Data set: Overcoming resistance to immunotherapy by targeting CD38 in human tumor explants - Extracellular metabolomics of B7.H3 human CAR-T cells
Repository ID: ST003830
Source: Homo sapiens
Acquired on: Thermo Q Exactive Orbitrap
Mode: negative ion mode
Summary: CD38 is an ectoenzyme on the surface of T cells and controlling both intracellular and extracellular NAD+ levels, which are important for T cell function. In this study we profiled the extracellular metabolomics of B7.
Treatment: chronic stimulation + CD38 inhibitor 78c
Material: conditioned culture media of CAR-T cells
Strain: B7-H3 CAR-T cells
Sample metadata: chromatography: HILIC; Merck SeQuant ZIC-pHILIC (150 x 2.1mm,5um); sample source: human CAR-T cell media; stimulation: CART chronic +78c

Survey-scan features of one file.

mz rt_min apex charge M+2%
391.032 7.44 8.9e5 1 -
121.050 7.44 2.8e5 - -
114.024 7.44 2.6e5 - -
166.054 7.48 1.5e6 - -
293.996 7.48 1.4e6 - -
228.051 7.48 1.4e6 - -
100.985 7.48 1.2e6 - -
182.045 7.48 4.1e5 - -
251.003 7.48 3.8e5 - -
351.074 7.50 1.8e6 1 -
461.074 7.50 1.1e6 1 -
371.974 7.50 8.5e5 - -
255.062 7.50 8.0e5 - -
187.108 7.50 6.8e5 - -
350.077 7.50 5.7e5 - -
80.012 7.50 3.0e5 - -
201.088 7.50 3.0e5 - -
303.035 7.52 1.2e6 - -
340.052 7.52 4.6e5 - -
201.004 7.52 3.8e5 - -
465.105 7.52 3.6e5 - -
389.072 7.52 3.6e5 - -
390.981 7.52 3.0e5 - -
91.040 7.53 2.2e6 - -
359.062 7.53 6.9e5 1 -
469.083 7.53 6.0e5 - -
246.081 7.55 3.0e5 - -
177.057 7.55 2.8e5 - -
277.056 7.57 1.9e6 1 -
265.056 7.57 1.5e6 1 -
420.119 7.57 1.3e6 - -
148.043 7.57 1.2e6 - -
141.019 7.57 1.1e6 - -
249.061 7.57 9.9e5 - -
287.051 7.57 9.1e5 - -
255.034 7.57 8.7e5 - -
260.053 7.57 7.7e5 - -
287.040 7.57 7.5e5 - -
405.104 7.57 7.0e5 - -
530.119 7.57 5.0e5 - -
332.135 7.57 3.8e5 - -
258.920 7.57 3.6e5 - -
464.118 7.57 3.4e5 - -
440.119 7.57 3.3e5 - -
279.098 7.57 3.3e5 - -
254.038 7.57 3.2e5 - -
405.131 7.57 3.0e5 - -
225.040 7.57 2.9e5 - -
259.045 7.59 2.1e6 - -
531.115 7.59 1.7e6 1 -
364.039 7.59 1.1e6 - -
453.088 7.59 8.4e5 - -
595.097 7.59 7.2e5 - -
185.056 7.59 6.3e5 - -
218.022 7.59 6.0e5 - -
333.012 7.59 6.0e5 - -
181.063 7.59 5.9e5 - -
311.115 7.59 5.3e5 - -
120.066 7.59 5.0e5 - -
155.035 7.59 4.5e5 - -
189.076 7.59 4.0e5 - -
123.902 7.59 3.6e5 - -
183.029 7.59 3.4e5 - -
339.110 7.59 3.4e5 - -
377.090 7.59 3.3e5 - -
159.030 7.59 3.3e5 - -
173.045 7.59 3.0e5 - -
320.044 7.59 2.9e5 - -
169.098 7.59 2.8e5 - -
391.000 7.59 2.8e5 - -
409.062 7.59 2.8e5 - -
163.040 7.61 2.0e6 - -
216.087 7.61 1.7e6 - -
354.031 7.61 1.4e6 - -
119.050 7.61 9.7e5 - -
399.096 7.61 9.2e5 1 -
393.149 7.61 8.9e5 - -
189.090 7.61 7.4e5 - -
153.019 7.61 6.7e5 - -
361.140 7.61 6.2e5 - -
586.178 7.61 4.5e5 1 -
352.088 7.61 4.5e5 - -
391.154 7.61 4.0e5 - -
534.145 7.61 3.5e5 - -
212.075 7.61 3.2e5 - -
172.098 7.61 3.0e5 - -
479.103 7.61 2.8e5 - -
443.012 7.63 2.7e6 1 -
252.087 7.63 1.2e6 1 -
442.016 7.63 7.0e5 - -
294.179 7.63 3.0e5 - -
168.077 7.65 2.1e6 1 -
264.077 7.65 1.2e6 - -
242.041 7.65 4.3e5 - -
116.040 7.65 2.6e5 - -
117.036 7.67 9.5e5 - -
495.137 7.67 9.0e5 1 -
170.046 7.67 7.5e5 - -
152.035 7.67 4.0e5 - -
291.072 7.67 3.9e5 - -
249.043 7.67 3.6e5 - -
379.122 7.67 3.0e5 - -
208.993 7.69 2.1e6 - -
172.958 7.69 1.9e6 - -
286.970 7.69 1.8e6 - -
233.047 7.69 1.6e6 - -
374.078 7.69 1.2e6 - -
304.980 7.69 8.9e5 - -
476.104 7.69 5.5e5 - -
203.036 7.69 4.8e5 - -
232.050 7.69 3.3e5 - -
364.947 7.69 3.1e5 - -
487.092 7.69 3.0e5 - -
345.082 7.69 2.9e5 - -
221.047 7.69 2.7e5 - -
218.035 7.71 1.2e6 - -
406.062 7.71 6.6e5 - -
207.996 7.71 4.4e5 - -
285.973 7.71 4.0e5 - -
178.051 7.71 3.6e5 - -
393.092 7.73 6.5e5 - -
278.068 7.73 5.7e5 - -
328.048 7.73 3.7e5 - -
227.103 7.73 3.2e5 - -
131.046 7.73 2.9e5 - -
88.040 7.75 6.5e5 - -
142.014 7.76 1.2e6 - -
305.032 7.76 6.9e5 - -
198.954 7.76 5.5e5 - -
460.090 7.76 4.3e5 - -
215.039 7.76 3.5e5 - -
304.048 7.78 1.5e6 - -
194.905 7.78 7.7e5 - -
405.081 7.78 5.2e5 - -
224.002 7.78 3.4e5 - -
245.114 7.78 2.9e5 - -
294.009 7.80 4.7e5 - -
371.986 7.80 4.2e5 - -
387.056 7.80 3.4e5 - -
300.039 7.82 1.4e6 - -
231.062 7.82 7.6e5 - -
364.001 7.82 6.7e5 - -
154.947 7.82 5.4e5 - -
232.924 7.82 3.7e5 - -
360.130 7.82 2.8e5 - -
187.024 7.84 1.9e6 - -
381.078 7.84 1.6e6 1 -
439.089 7.84 1.3e6 1 -
382.062 7.84 8.0e5 - -
91.022 7.84 5.2e5 - -
533.161 7.84 4.1e5 - -
322.077 7.84 4.0e5 - -
303.051 7.84 3.8e5 - -
477.203 7.84 3.7e5 - -
394.100 7.84 3.7e5 - -
196.061 7.84 3.1e5 - -
425.057 7.84 2.9e5 - -
330.045 7.84 2.8e5 - -
438.984 7.84 2.6e5 - -
361.007 7.86 2.5e6 1 -
448.114 7.86 1.4e6 - -
131.018 7.86 7.8e5 - -
360.011 7.86 7.0e5 - -
573.075 7.86 6.3e5 1 -
402.085 7.86 5.7e5 - -
397.042 7.86 5.0e5 - -
397.115 7.86 4.9e5 - -
572.078 7.86 4.1e5 - -
364.052 7.86 3.8e5 - -
222.098 7.86 3.7e5 - -
351.141 7.86 2.8e5 - -
170.997 7.88 2.6e6 - -
233.030 7.88 2.1e6 - -
371.045 7.88 4.5e5 - -
420.082 7.88 3.5e5 - -
135.045 7.90 1.4e6 - -
548.058 7.90 4.4e5 - -
438.093 7.90 3.7e5 - -
421.079 7.92 1.6e6 1 -
349.058 7.92 1.2e6 - -
481.117 7.92 9.8e5 - -
549.055 7.92 8.3e5 - -
127.999 7.92 6.7e5 - -
227.078 7.92 6.4e5 - -
103.999 7.92 6.0e5 - -
465.105 7.92 6.0e5 - -
257.030 7.92 4.4e5 - -
480.120 7.92 4.1e5 - -
530.168 7.92 3.9e5 - -
200.986 7.92 3.5e5 - -
283.068 7.92 3.1e5 - -
282.033 7.94 1.8e6 - -
378.072 7.94 1.7e6 - -
307.084 7.94 9.7e5 - -
218.030 7.94 9.4e5 - -
317.051 7.94 9.0e5 - -
187.041 7.94 7.9e5 - -
234.061 7.94 5.3e5 - -
571.075 7.94 4.7e5 - -
423.095 7.94 4.3e5 - -
